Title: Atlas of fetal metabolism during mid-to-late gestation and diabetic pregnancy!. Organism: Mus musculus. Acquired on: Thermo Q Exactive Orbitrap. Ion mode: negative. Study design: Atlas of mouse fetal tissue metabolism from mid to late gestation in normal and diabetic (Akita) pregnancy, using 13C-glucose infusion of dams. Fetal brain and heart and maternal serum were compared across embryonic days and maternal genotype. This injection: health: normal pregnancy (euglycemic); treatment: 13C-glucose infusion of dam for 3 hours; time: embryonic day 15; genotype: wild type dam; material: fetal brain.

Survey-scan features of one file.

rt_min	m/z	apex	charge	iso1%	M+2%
7.68	328.0567	1.4e5	-	-	-
7.68	481.0983	1.2e5	-	-	-
7.68	254.6966	1.1e5	-	-	-
7.68	147.0409	8.8e4	-	-	-
7.68	468.1097	8.3e4	-	-	-
7.68	339.0618	6.8e4	-	-	-
7.68	305.0430	6.0e4	-	-	-
7.68	130.9992	5.4e4	-	-	-
7.68	265.0187	5.3e4	-	-	-
7.68	143.0443	4.4e4	-	-	-
7.68	191.0463	3.4e4	-	-	-
7.72	313.1269	2.0e5	-	-	-
7.72	593.1406	2.0e5	1	40	-
7.72	323.0795	2.0e5	-	-	-
7.72	272.0876	1.8e5	-	-	-
7.72	324.0830	1.8e5	-	-	-
7.72	281.0437	1.6e5	-	-	-
7.72	328.1263	1.4e5	-	-	-
7.72	145.9969	1.3e5	-	-	-
7.72	148.0431	9.2e4	-	-	-
7.72	182.9544	9.0e4	-	-	-
7.72	599.1613	8.2e4	-	-	-
7.72	153.5310	8.2e4	-	-	-
7.72	129.5390	7.4e4	-	-	-
7.72	76.5188	7.3e4	-	-	-
7.72	325.0866	7.1e4	-	-	-
7.72	135.5390	6.6e4	-	-	-
7.72	170.0445	5.0e4	-	-	-
7.72	295.0923	4.8e4	-	-	-
7.72	225.0978	4.1e4	-	-	-
7.77	340.0774	2.1e5	1	31	-
7.77	306.0142	2.1e5	-	-	-
7.77	339.0741	1.9e5	-	-	-
7.77	306.0896	1.8e5	-	-	-
7.77	444.1696	1.4e5	-	-	-
7.77	168.0228	1.4e5	-	-	-
7.77	263.0080	8.7e4	-	-	-
7.77	306.0986	6.6e4	-	-	-
7.77	306.1387	5.5e4	-	-	-
7.77	358.0890	5.3e4	-	-	-
7.77	276.1088	5.2e4	-	-	-
7.77	704.1952	5.2e4	-	-	-
7.77	99.0434	5.1e4	-	-	-
7.77	192.0684	5.0e4	-	-	-
7.77	144.0649	5.0e4	-	-	-
7.77	326.1074	4.9e4	-	-	-
7.77	271.0591	4.6e4	-	-	-
7.77	498.1006	3.8e4	-	-	-
7.82	469.1234	2.2e5	1	38	-
7.82	146.0897	2.0e5	-	-	-
7.82	320.0606	1.4e5	1	28	29
7.82	361.0997	1.2e5	-	-	-
7.82	146.0678	1.1e5	-	-	-
7.82	475.1437	1.0e5	-	-	-
7.82	146.0320	9.6e4	-	-	-
7.82	169.0293	9.3e4	-	-	-
7.82	204.0498	6.7e4	-	-	-
7.82	317.0862	6.0e4	-	-	-
7.82	363.1059	5.5e4	-	-	-
7.82	193.0249	5.2e4	-	-	-
7.82	148.0755	4.7e4	-	-	-
7.82	357.1318	4.4e4	-	-	-
7.82	102.0638	3.7e4	-	-	-
7.82	148.0380	2.9e4	-	-	-
7.82	303.0308	2.7e4	-	-	-
7.87	168.0263	1.9e5	-	-	-
7.87	146.0920	1.9e5	-	-	-
7.87	105.0643	1.6e5	-	-	-
7.87	244.0968	1.5e5	-	-	-
7.87	147.0422	1.4e5	-	-	-
7.87	96.9761	1.4e5	-	-	-
7.87	146.0200	1.4e5	-	-	-
7.87	96.9643	1.3e5	-	-	-
7.87	146.0520	1.3e5	-	-	-
7.87	96.9711	1.1e5	-	-	-
7.87	214.0123	1.1e5	-	-	-
7.87	182.9874	1.1e5	-	-	-
7.87	293.0978	1.0e5	-	-	-
7.87	146.0536	1.0e5	-	-	-
7.87	476.1622	1.0e5	-	-	-
7.87	152.0003	1.0e5	-	-	-
7.87	180.9504	9.3e4	-	-	-
7.87	295.1038	9.0e4	-	-	-
7.87	170.0326	8.3e4	-	-	-
7.87	544.1645	7.7e4	-	-	-
7.87	96.9933	7.1e4	-	-	-
7.87	147.0951	6.6e4	-	-	-
7.87	294.1007	6.4e4	-	-	-
7.87	315.0789	6.1e4	-	-	-
7.87	672.2045	5.9e4	-	-	-
7.87	362.1029	5.8e4	-	-	-
7.87	266.0398	5.1e4	-	-	-
7.87	296.1075	4.4e4	-	-	-
7.87	316.0825	4.3e4	-	-	-
7.87	244.0057	4.2e4	-	-	-
7.87	260.0874	4.1e4	-	-	-
7.87	184.9317	4.1e4	-	-	-
7.87	214.1308	3.6e4	-	-	-
7.87	171.1011	3.5e4	-	-	-
7.87	84.0438	3.1e4	-	-	-
7.92	145.9979	2.2e5	-	-	-
7.92	247.0920	2.1e5	-	-	-
7.92	96.9782	1.6e5	-	-	-
7.92	98.9722	1.5e5	-	-	-
7.92	661.2345	1.2e5	1	51	-
7.92	659.2276	1.1e5	-	-	-
7.92	548.1877	1.1e5	-	-	-
7.92	226.0470	1.0e5	-	-	-
7.92	245.0551	9.3e4	-	-	-
7.92	96.9427	8.9e4	-	-	-
7.92	660.2311	8.8e4	-	-	-
7.92	478.1691	8.2e4	-	-	-
7.92	242.0782	8.0e4	-	-	-
7.92	477.1658	7.9e4	-	-	-
7.92	147.0006	7.9e4	-	-	-
7.92	512.1747	6.3e4	-	-	-
7.92	148.0589	6.2e4	-	-	-
7.92	149.0339	6.1e4	-	-	-
7.92	167.0333	5.9e4	-	-	-
7.92	147.0692	5.9e4	-	-	-
7.92	250.0918	5.6e4	-	-	-
7.92	479.1725	5.5e4	-	-	-
7.92	308.0615	4.3e4	-	-	-
7.92	96.9548	4.3e4	-	-	-
7.92	337.1264	4.2e4	-	-	-
7.92	842.2926	3.9e4	-	-	-
7.92	147.0582	3.6e4	-	-	-
7.92	304.1135	3.6e4	-	-	-
7.92	267.0711	3.4e4	-	-	-
7.92	321.0856	3.3e4	-	-	-
7.97	174.0988	2.4e5	-	-	-
7.97	96.9579	2.2e5	-	-	-
7.97	146.0490	1.6e5	-	-	-
7.97	244.0678	1.5e5	-	-	-
7.97	154.0254	1.5e5	-	-	-
7.97	294.0494	1.3e5	-	-	-
7.97	144.9738	7.4e4	-	-	-
7.97	351.0923	7.3e4	-	-	-
7.97	136.0411	6.8e4	-	-	-
7.97	423.0277	5.6e4	-	-	-
7.97	343.1253	5.5e4	-	-	-
8.02	133.0504	1.3e5	-	-	-
8.02	343.0891	1.2e5	-	-	-
8.02	71.0121	1.1e5	-	-	-
8.02	244.1025	9.8e4	-	-	-
8.02	357.1527	8.1e4	-	-	-
8.02	116.0053	7.0e4	-	-	-
8.02	382.0983	5.3e4	-	-	-
8.02	349.1183	4.4e4	-	-	-
8.02	217.0816	4.3e4	-	-	-
8.07	334.1238	2.4e5	-	-	-
8.07	146.0265	1.5e5	-	-	-
8.07	272.0527	1.4e5	-	-	-
8.07	132.0119	1.3e5	-	-	-
8.07	142.0491	4.8e4	-	-	-
8.07	123.9003	2.8e4	-	-	-
8.13	166.0276	2.3e5	-	-	-
8.13	174.0585	2.1e5	-	-	-
8.13	96.9935	5.9e4	-	-	-
8.13	269.0878	3.9e4	-	-	-
8.13	296.0807	3.5e4	-	-	-
8.13	238.1264	3.4e4	-	-	-
8.13	301.0636	3.3e4	-	-	-
8.13	374.0840	3.2e4	-	-	-
8.13	392.0943	2.9e4	-	-	-
8.13	117.0086	2.5e4	-	-	-
8.13	246.9601	2.2e4	-	-	-
8.18	196.0209	1.3e5	-	-	-
8.18	131.0332	1.1e5	-	-	-
8.18	154.0105	1.0e5	-	-	-
8.18	329.0585	9.8e4	-	-	-
8.18	183.0277	9.0e4	-	-	-
8.18	283.0966	8.8e4	-	-	-
8.18	397.1275	7.0e4	-	-	-
8.18	243.0970	5.7e4	-	-	-
8.18	304.0773	5.7e4	-	-	-
8.18	191.0870	3.8e4	-	-	-
8.18	318.0580	3.2e4	-	-	-
8.18	324.0554	2.2e4	-	-	-
8.18	86.0231	2.1e4	-	-	-
8.18	215.0656	2.1e4	-	-	-
8.18	90.0454	1.9e4	-	-	-
8.23	174.1024	2.0e5	-	-	-
8.23	162.0390	1.2e5	-	-	-
8.23	354.0705	1.0e5	-	-	-
8.23	306.0496	9.9e4	-	-	-
8.23	131.9877	7.9e4	-	-	-
8.23	159.0280	6.0e4	-	-	-
8.23	268.0849	3.9e4	-	-	-
8.23	662.1453	3.5e4	-	-	-
8.23	132.0077	2.9e4	-	-	-
8.23	308.0972	2.6e4	-	-	-
8.23	155.0138	2.6e4	-	-	-
8.23	91.0384	2.4e4	-	-	-
8.23	156.0650	2.0e4	-	-	-
8.23	303.0571	1.9e4	-	-	-
8.23	143.0107	1.7e4	-	-	-
8.28	274.1031	1.4e5	1	24	23
8.28	305.0458	1.2e5	-	-	-
8.28	307.0526	1.0e5	-	-	-
8.28	182.9903	1.0e5	-	-	-
8.28	192.9865	8.9e4	-	-	-
8.28	558.0611	8.3e4	-	-	-
8.28	182.8965	7.6e4	-	-	-
8.28	193.0213	6.9e4	-	-	-
8.28	478.0873	6.8e4	-	-	-
8.28	191.0474	6.3e4	-	-	-
8.28	468.1266	5.7e4	-	-	-
8.28	260.0220	5.1e4	-	-	-
8.28	549.0974	5.0e4	-	-	-
8.28	172.9563	4.4e4	-	-	-
8.28	304.0594	3.7e4	-	-	-
8.28	144.0284	3.3e4	-	-	-
8.28	474.1464	2.8e4	-	-	-
8.28	74.9922	2.6e4	-	-	-
8.28	208.0449	2.6e4	-	-	-
8.28	209.0616	2.4e4	-	-	-
8.28	94.9893	2.3e4	-	-	-
8.28	162.0214	2.2e4	-	-	-
8.28	325.1826	1.7e4	-	-	-
8.33	346.0289	1.4e5	-	-	-
8.33	248.9823	8.1e4	-	-	-
8.33	224.0219	7.9e4	-	-	-
8.33	427.0513	7.8e4	-	-	-
8.33	409.0409	7.2e4	-	-	-
8.33	341.1071	5.4e4	-	-	-
8.33	698.1323	5.3e4	-	-	-
8.33	404.0218	4.6e4	-	-	-
8.33	194.0108	4.4e4	-	-	-
8.33	385.0605	4.4e4	-	-	-
8.33	355.0501	3.1e4	-	-	-
8.33	80.9731	3.0e4	-	-	-
8.33	129.0017	2.8e4	-	-	-
8.33	372.9688	2.7e4	-	-	-
8.33	225.0254	2.7e4	-	-	-
8.33	134.9594	2.2e4	-	-	-
8.33	391.0307	2.2e4	-	-	-
8.33	166.0207	1.8e4	-	-	-
8.39	393.0927	1.3e5	-	-	-
8.39	203.0657	8.9e4	-	-	-
8.39	593.0751	8.8e4	-	-	-
8.39	517.1093	8.1e4	-	-	-
8.39	385.0492	7.6e4	-	-	-
8.39	390.9795	3.6e4	-	-	-
8.39	337.0396	3.6e4	-	-	-
8.39	116.9268	3.3e4	-	-	-
8.39	144.0047	3.1e4	-	-	-
8.39	143.0696	3.1e4	-	-	-
8.39	425.0360	2.9e4	-	-	-
8.39	317.1095	2.6e4	-	-	-
8.39	128.9788	2.3e4	-	-	-
8.39	224.0814	2.3e4	-	-	-
8.39	91.0295	2.2e4	-	-	-
8.39	206.0113	1.8e4	-	-	-
8.39	335.0415	1.8e4	-	-	-
8.44	150.9926	2.1e5	-	-	-
8.44	119.0242	2.0e5	-	-	-
8.44	210.0614	1.7e5	-	-	-
8.44	443.0439	1.5e5	-	-	-
8.44	210.0370	1.4e5	-	-	-
8.44	210.0187	1.3e5	-	-	-
8.44	229.0816	1.1e5	-	-	-
8.44	362.0299	8.9e4	-	-	-
8.44	209.9468	8.6e4	-	-	-
8.44	313.0024	6.4e4	-	-	-
8.44	604.1267	5.6e4	-	-	-
8.44	319.0417	5.5e4	-	-	-
8.44	302.9945	4.6e4	-	-	-
8.44	160.0233	4.3e4	-	-	-
8.44	182.9954	3.7e4	-	-	-
8.44	122.0230	3.1e4	-	-	-
8.44	294.9918	3.0e4	-	-	-
8.44	130.9969	2.9e4	-	-	-
8.44	247.9832	2.7e4	-	-	-
8.44	182.9493	1.7e4	-	-	-
8.49	611.0874	2.3e5	-	-	-
8.49	817.1067	2.2e5	1	28	-
8.49	637.0547	2.1e5	-	-	-
8.49	211.0241	1.8e5	-	-	-
8.49	361.0160	1.8e5	1	26	-
8.49	379.0263	1.8e5	1	18	-
8.49	171.0395	1.7e5	-	-	-
8.49	166.0128	9.1e4	-	-	-
8.49	189.0500	7.9e4	-	-	-
8.49	289.9934	7.4e4	-	-	-
8.49	628.0531	5.7e4	-	-	-
8.49	288.0043	4.9e4	-	-	-
8.49	147.0099	4.6e4	-	-	-
8.49	400.0537	4.4e4	-	-	-
8.49	364.0257	3.4e4	-	-	-
8.49	279.0343	3.2e4	-	-	-
8.49	265.9846	2.9e4	-	-	-
8.49	231.9968	2.7e4	-	-	-
8.49	616.1462	2.7e4	-	-	-
8.49	117.0536	2.0e4	-	-	-
8.49	205.1583	1.5e4	-	-	-
8.54	613.1366	2.3e5	1	29	10
8.54	253.0486	2.1e5	-	-	-
8.54	562.0803	1.9e5	-	-	-
8.54	168.9891	1.8e5	1	15	-
8.54	209.9931	1.4e5	-	-	-
8.54	210.0384	1.1e5	-	-	-
8.54	202.0704	5.9e4	-	-	-
8.54	210.1097	5.7e4	-	-	-
8.54	171.9990	5.4e4	-	-	-
8.54	305.5421	5.2e4	-	-	-
8.54	290.9662	4.6e4	-	-	-
8.54	448.0022	4.3e4	-	-	-
8.54	253.0123	3.9e4	-	-	-
8.54	78.9496	3.5e4	-	-	-
8.54	404.0580	3.3e4	-	-	-
8.54	339.0553	3.2e4	-	-	-
8.54	503.9965	2.8e4	-	-	-
8.54	274.0400	2.5e4	-	-	-
8.54	260.9921	2.5e4	-	-	-
8.54	178.0705	2.4e4	-	-	-
8.54	185.1531	1.7e4	-	-	-
8.54	200.0013	1.5e4	-	-	-
8.54	185.0552	1.4e4	-	-	-
8.60	140.0548	1.7e5	-	-	-
8.60	243.0260	1.7e5	-	-	-
8.60	140.0266	1.6e5	-	-	-
8.60	120.0276	1.3e5	-	-	-
8.60	373.0276	9.6e4	-	-	-
8.60	465.9989	9.6e4	1	29	-
8.60	183.0294	7.5e4	-	-	-
8.60	73.0279	6.2e4	-	-	-
8.60	202.0706	6.2e4	-	-	-
8.60	146.0263	6.1e4	-	-	-
8.60	514.0462	5.9e4	-	-	-
8.60	312.0241	4.8e4	-	-	-
8.60	286.0319	4.4e4	-	-	-
8.60	212.5059	4.1e4	-	-	-
8.60	131.0242	3.9e4	-	-	-
8.60	147.0759	3.8e4	-	-	-
8.60	247.0639	3.4e4	-	-	-
8.60	146.9810	3.3e4	-	-	-
8.60	151.0415	3.1e4	-	-	-
8.60	447.9880	3.0e4	-	-	-
8.60	94.9687	2.3e4	-	-	-
8.60	381.2012	2.1e4	-	-	-
8.60	185.0801	1.7e4	-	-	-
8.65	219.9765	2.3e5	-	-	-
8.65	193.0264	2.1e5	1	12	-
8.65	398.1281	1.5e5	1	15	-
8.65	633.0823	1.1e5	-	-	-
8.65	774.1013	9.7e4	-	-	-
8.65	567.0380	7.8e4	-	-	-
8.65	323.0760	7.5e4	-	-	-
8.65	430.0332	3.6e4	-	-	-
8.65	467.0884	3.6e4	-	-	-
8.65	248.0672	2.9e4	-	-	-
8.65	78.9389	2.1e4	-	-	-
8.65	158.0805	2.0e4	-	-	-
8.70	233.0764	1.3e5	-	-	-
8.70	260.0874	7.9e4	-	-	-
8.70	223.9925	7.4e4	-	-	-
8.70	915.1201	7.0e4	-	-	-
8.70	708.0570	4.2e4	-	-	-
8.70	849.0759	3.9e4	-	-	-
8.70	172.0234	3.4e4	-	-	-
8.70	280.9813	3.0e4	-	-	-
8.70	254.0521	2.9e4	-	-	-
8.70	332.0374	2.0e4	-	-	-
8.70	152.0336	1.8e4	-	-	-
8.75	563.0658	2.4e5	1	9	-
8.75	845.1032	2.3e5	1	18	-
8.75	141.0071	1.6e5	-	-	-
8.75	167.9955	1.5e5	-	-	-
8.75	986.1219	1.4e5	-	-	-
8.75	190.0340	1.2e5	-	-	-
8.75	140.0323	1.0e5	-	-	-
8.75	182.9541	8.5e4	-	-	-
8.75	180.0027	7.5e4	-	-	-
8.75	447.0930	7.2e4	-	-	-
8.75	276.0822	6.2e4	-	-	-
8.75	201.0501	6.1e4	-	-	-
8.75	867.0847	5.9e4	-	-	-
8.75	195.9677	4.7e4	-	-	-
8.75	264.0345	3.4e4	-	-	-
8.75	182.9733	3.2e4	-	-	-
8.75	182.9287	3.0e4	-	-	-
8.75	492.1157	3.0e4	-	-	-
8.75	539.1462	2.9e4	-	-	-
8.75	95.9597	2.7e4	-	-	-
8.75	282.0263	2.7e4	-	-	-
8.75	164.9533	2.7e4	-	-	-
8.75	255.0553	2.7e4	-	-	-
8.75	249.1482	2.1e4	-	-	-
8.75	177.9659	1.9e4	-	-	-
8.75	237.0900	1.8e4	-	-	-
8.81	103.0294	1.5e5	-	-	-
8.81	340.9956	1.3e5	-	-	-
8.81	302.0630	1.1e5	1	24	28
8.81	351.0977	1.1e5	-	-	-
8.81	585.0492	1.1e5	-	-	-
8.81	140.0214	9.7e4	-	-	-
8.81	149.0259	8.9e4	-	-	-
8.81	726.0665	7.8e4	-	-	-
8.81	295.0796	7.5e4	-	-	-
